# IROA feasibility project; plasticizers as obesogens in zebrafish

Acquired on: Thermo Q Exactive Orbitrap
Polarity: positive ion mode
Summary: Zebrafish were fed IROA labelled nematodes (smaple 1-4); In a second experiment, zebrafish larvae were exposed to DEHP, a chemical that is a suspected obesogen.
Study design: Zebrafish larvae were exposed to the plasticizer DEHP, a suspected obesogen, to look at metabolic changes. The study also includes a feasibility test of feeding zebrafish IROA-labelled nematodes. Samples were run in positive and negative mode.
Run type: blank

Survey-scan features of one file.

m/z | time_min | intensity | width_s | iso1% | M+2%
99.506 | 7.47 | 1.9e4 | 4 | - | -
208.133 | 7.48 | 2.7e4 | 6 | - | -
99.558 | 7.48 | 2.1e4 | 3 | - | -
82.022 | 7.48 | 1.2e5 | 11 | - | -
96.526 | 7.48 | 4.5e4 | 145 | - | -
83.517 | 7.48 | 4.0e4 | 52 | - | -
103.532 | 7.48 | 2.0e4 | 3 | - | -
90.548 | 7.49 | 7.5e4 | 8 | - | -
83.037 | 7.49 | 6.0e4 | 8 | - | -
102.060 | 7.49 | 4.4e4 | 7 | - | -
136.112 | 7.51 | 3.0e4 | 3 | - | -
102.006 | 7.51 | 4.4e4 | 7 | - | -
99.504 | 7.51 | 2.6e4 | 9 | - | -
70.514 | 7.52 | 4.3e4 | 7 | - | -
327.200 | 7.54 | 6.9e4 | 2 | 17 | -
222.148 | 7.54 | 1.7e4 | 3 | - | -
183.077 | 7.54 | 1.6e4 | 2 | - | -
349.183 | 7.54 | 8.6e4 | 2 | 16 | -
91.504 | 7.54 | 2.7e4 | 14 | - | -
102.063 | 7.54 | 2.5e4 | 3 | - | -
109.022 | 7.56 | 7.3e4 | 53 | - | -
180.159 | 7.56 | 2.7e4 | 9 | - | -
102.060 | 7.56 | 4.2e4 | 1 | - | -
82.019 | 7.56 | 2.0e4 | 2 | - | -
82.022 | 7.57 | 1.2e5 | 3 | - | -
124.544 | 7.57 | 2.1e4 | 1 | - | -
166.144 | 7.57 | 7.6e4 | 9 | - | -
91.542 | 7.58 | 2.1e4 | 10 | - | -
123.554 | 7.58 | 5.6e4 | 9 | - | -
90.507 | 7.59 | 5.8e4 | 8 | - | -
135.062 | 7.59 | 2.9e4 | 8 | - | -
172.996 | 7.59 | 2.7e4 | 113 | - | -
233.069 | 7.59 | 2.3e4 | 9 | - | -
117.091 | 7.59 | 9.6e4 | 9 | - | -
243.182 | 7.59 | 3.8e4 | 4 | 35 | -
114.549 | 7.59 | 1.7e4 | 4 | - | -
73.065 | 7.60 | 9.9e4 | 10 | 5 | -
79.520 | 7.60 | 4.4e4 | 10 | - | -
131.106 | 7.60 | 1.1e5 | 10 | - | -
91.524 | 7.60 | 9.8e4 | 7 | - | -
99.526 | 7.60 | 1.9e4 | 9 | - | -
159.963 | 7.61 | 2.2e4 | 121 | - | -
83.536 | 7.61 | 7.8e4 | 2 | - | -
200.990 | 7.61 | 1.8e4 | 12 | - | -
90.504 | 7.62 | 7.5e4 | 3 | - | -
128.971 | 7.63 | 2.2e4 | 35 | - | -
104.523 | 7.63 | 1.7e4 | 2 | - | -
99.505 | 7.63 | 2.4e4 | 7 | - | -
70.514 | 7.63 | 3.5e4 | 5 | - | -
90.549 | 7.64 | 7.8e4 | 8 | - | -
102.061 | 7.64 | 4.7e4 | 6 | - | -
83.517 | 7.64 | 4.3e4 | 4 | - | -
105.021 | 7.65 | 2.1e4 | 22 | - | -
77.998 | 7.66 | 5.1e4 | 11 | - | -
358.207 | 7.66 | 5.0e4 | 2 | - | -
363.161 | 7.66 | 2.7e4 | 2 | - | -
89.107 | 7.66 | 1.8e4 | 96 | - | -
109.515 | 7.66 | 1.6e4 | 3 | - | -
83.536 | 7.66 | 8.0e4 | 4 | - | -
215.124 | 7.67 | 1.1e5 | 10 | - | -
193.143 | 7.67 | 4.1e4 | 7 | - | -
102.006 | 7.68 | 4.8e4 | 5 | - | -
83.037 | 7.69 | 6.1e4 | 8 | - | -
73.532 | 7.69 | 5.2e4 | 16 | - | -
195.099 | 7.70 | 4.0e4 | 18 | - | -
90.506 | 7.70 | 5.0e4 | 3 | - | -
102.028 | 7.70 | 2.5e4 | 2 | - | -
83.517 | 7.71 | 4.8e4 | 3 | - | -
393.208 | 7.72 | 5.3e4 | 2 | 16 | -
371.226 | 7.72 | 4.0e4 | 2 | - | -
99.557 | 7.72 | 2.4e4 | 13 | - | -
223.093 | 7.73 | 2.9e4 | 16 | - | -
83.536 | 7.74 | 7.9e4 | 5 | - | -
102.006 | 7.74 | 5.1e4 | 3 | - | -
82.022 | 7.75 | 1.3e5 | 10 | - | -
90.503 | 7.75 | 7.6e4 | 2 | - | -
90.550 | 7.75 | 6.1e4 | 3 | - | -
99.505 | 7.75 | 2.2e4 | 3 | - | -
99.559 | 7.75 | 1.6e4 | 2 | - | -
134.073 | 7.75 | 5.7e4 | 2 | - | -
231.090 | 7.75 | 2.6e4 | 1 | - | -
125.067 | 7.75 | 2.3e4 | 2 | - | -
169.120 | 7.75 | 4.0e4 | 2 | - | -
82.022 | 7.76 | 1.2e5 | 4 | - | -
90.507 | 7.76 | 5.2e4 | 3 | - | -
125.059 | 7.76 | 4.7e4 | 18 | - | -
230.140 | 7.76 | 1.8e4 | 11 | - | -
90.548 | 7.77 | 7.7e4 | 6 | - | -
102.061 | 7.77 | 4.9e4 | 5 | - | -
77.998 | 7.78 | 4.7e4 | 10 | - | -
111.080 | 7.78 | 1.8e4 | 17 | - | -
144.081 | 7.78 | 1.6e4 | 5 | - | -
91.524 | 7.78 | 1.1e5 | 13 | - | -
243.182 | 7.79 | 1.0e5 | 5 | 30 | -
73.532 | 7.79 | 5.3e4 | 1 | - | -
90.506 | 7.79 | 6.1e4 | 5 | - | -
115.076 | 7.79 | 4.3e4 | 24 | - | -
83.536 | 7.80 | 8.3e4 | 4 | - | -
239.125 | 7.81 | 3.5e4 | 3 | - | -
109.022 | 7.81 | 7.7e4 | 17 | - | -
204.138 | 7.81 | 3.8e4 | 3 | - | -
83.517 | 7.82 | 4.9e4 | 8 | - | -
90.549 | 7.83 | 8.7e4 | 8 | - | -
102.061 | 7.83 | 5.8e4 | 10 | - | -
73.532 | 7.83 | 5.7e4 | 3 | - | -
224.127 | 7.83 | 3.6e4 | 3 | - | -
79.520 | 7.83 | 4.6e4 | 57 | - | -
402.231 | 7.83 | 4.0e4 | 2 | 22 | -
407.188 | 7.83 | 1.9e4 | 2 | - | -
190.143 | 7.84 | 1.6e4 | 2 | - | -
415.251 | 7.87 | 3.5e4 | 2 | - | -
437.236 | 7.87 | 3.1e4 | 2 | - | -
82.022 | 7.87 | 1.3e5 | 7 | - | -
143.070 | 7.87 | 3.0e4 | 10 | - | -
297.095 | 7.88 | 1.6e4 | 2 | - | -
73.532 | 7.88 | 5.1e4 | 4 | - | -
131.533 | 7.88 | 3.8e4 | 1 | - | -
169.998 | 7.88 | 3.7e4 | 201 | - | -
337.088 | 7.88 | 3.2e4 | 3 | - | -
209.078 | 7.88 | 2.8e4 | 8 | - | -
208.133 | 7.89 | 4.1e4 | 3 | - | -
221.170 | 7.90 | 3.4e4 | 6 | - | -
330.202 | 7.90 | 1.7e4 | 3 | - | -
114.026 | 7.91 | 2.9e4 | 46 | - | -
217.106 | 7.91 | 1.9e4 | 3 | - | -
110.009 | 7.92 | 2.2e4 | 2 | - | -
83.037 | 7.93 | 5.2e4 | 2 | - | -
141.044 | 7.93 | 1.9e4 | 6 | - | -
183.101 | 7.94 | 2.6e4 | 22 | - | -
102.008 | 7.95 | 5.0e4 | 4 | - | -
381.114 | 7.95 | 2.9e4 | 2 | - | -
139.048 | 7.95 | 1.6e4 | 5 | - | -
99.526 | 7.96 | 1.8e4 | 2 | - | -
83.037 | 7.96 | 5.6e4 | 5 | - | -
90.507 | 7.96 | 5.5e4 | 10 | - | -
227.983 | 7.98 | 2.7e4 | 115 | - | -
337.088 | 7.98 | 7.5e4 | 3 | 14 | -
73.532 | 7.98 | 6.1e4 | 6 | - | -
446.258 | 7.98 | 3.7e4 | 2 | - | -
222.148 | 7.98 | 2.1e4 | 3 | - | -
116.002 | 7.98 | 1.7e4 | 27 | - | -
251.124 | 7.98 | 1.6e4 | 3 | - | -
297.095 | 7.99 | 1.6e4 | 3 | - | -
102.028 | 7.99 | 4.2e4 | 5 | - | -
83.517 | 7.99 | 4.2e4 | 1 | - | -
481.262 | 7.99 | 1.7e4 | 2 | - | -
476.304 | 8.00 | 9.4e4 | 2 | 19 | -
147.030 | 8.00 | 4.5e4 | 212 | - | -
459.278 | 8.00 | 1.8e4 | 2 | - | -
246.206 | 8.01 | 2.1e4 | 12 | - | -
83.536 | 8.01 | 8.6e4 | 12 | - | -
83.517 | 8.02 | 4.9e4 | 2 | - | -
131.533 | 8.03 | 3.8e4 | 1 | - | -
128.107 | 8.03 | 3.7e4 | 8 | - | -
177.100 | 8.03 | 5.0e4 | 2 | - | -
91.504 | 8.03 | 2.7e4 | 23 | - | -
200.175 | 8.03 | 2.6e4 | 2 | - | -
99.506 | 8.03 | 2.0e4 | 4 | - | -
73.532 | 8.04 | 5.6e4 | 3 | - | -
83.517 | 8.04 | 4.6e4 | 2 | - | -
77.998 | 8.04 | 4.6e4 | 17 | - | -
182.107 | 8.05 | 8.2e4 | 4 | 30 | -
363.206 | 8.05 | 2.5e4 | 4 | - | -
90.503 | 8.06 | 7.9e4 | 8 | - | -
136.112 | 8.06 | 1.8e4 | 2 | - | -
91.524 | 8.07 | 1.0e5 | 13 | - | -
90.550 | 8.07 | 7.3e4 | 6 | - | -
82.518 | 8.07 | 1.8e4 | 13 | - | -
73.532 | 8.07 | 4.9e4 | 4 | - | -
83.536 | 8.08 | 7.7e4 | 6 | - | -
83.037 | 8.08 | 5.7e4 | 4 | - | -
99.557 | 8.09 | 2.5e4 | 17 | - | -
109.022 | 8.09 | 9.5e4 | 36 | - | -
99.558 | 8.09 | 2.0e4 | 6 | - | -
153.026 | 8.09 | 1.9e4 | 10 | - | -
99.526 | 8.09 | 2.3e4 | 5 | - | -
102.006 | 8.11 | 6.0e4 | 8 | - | -
92.023 | 8.11 | 2.6e4 | 14 | - | -
109.101 | 8.11 | 5.2e4 | 6 | - | -
99.505 | 8.11 | 2.3e4 | 13 | - | -
102.063 | 8.11 | 4.9e4 | 4 | - | -
271.115 | 8.11 | 2.0e4 | 7 | - | -
490.284 | 8.11 | 1.9e4 | 2 | - | -
520.332 | 8.12 | 5.5e4 | 2 | 38 | -
110.009 | 8.12 | 2.5e4 | 3 | - | -
503.306 | 8.12 | 1.6e4 | 2 | - | -
197.078 | 8.12 | 4.5e4 | 11 | - | -
127.111 | 8.13 | 6.9e4 | 6 | - | -
167.105 | 8.13 | 2.5e4 | 5 | - | -
83.037 | 8.13 | 6.0e4 | 4 | - | -
144.020 | 8.13 | 4.4e4 | 14 | - | -
100.014 | 8.13 | 2.2e4 | 15 | - | -
73.532 | 8.14 | 4.8e4 | 2 | - | -
102.028 | 8.14 | 5.7e4 | 7 | - | -
125.096 | 8.14 | 2.5e4 | 4 | - | -
167.033 | 8.15 | 5.6e4 | 16 | - | -
87.092 | 8.15 | 1.6e4 | 3 | - | -
90.507 | 8.15 | 5.9e4 | 3 | - | -
83.517 | 8.15 | 5.3e4 | 2 | - | -
123.040 | 8.15 | 5.1e4 | 247 | - | -
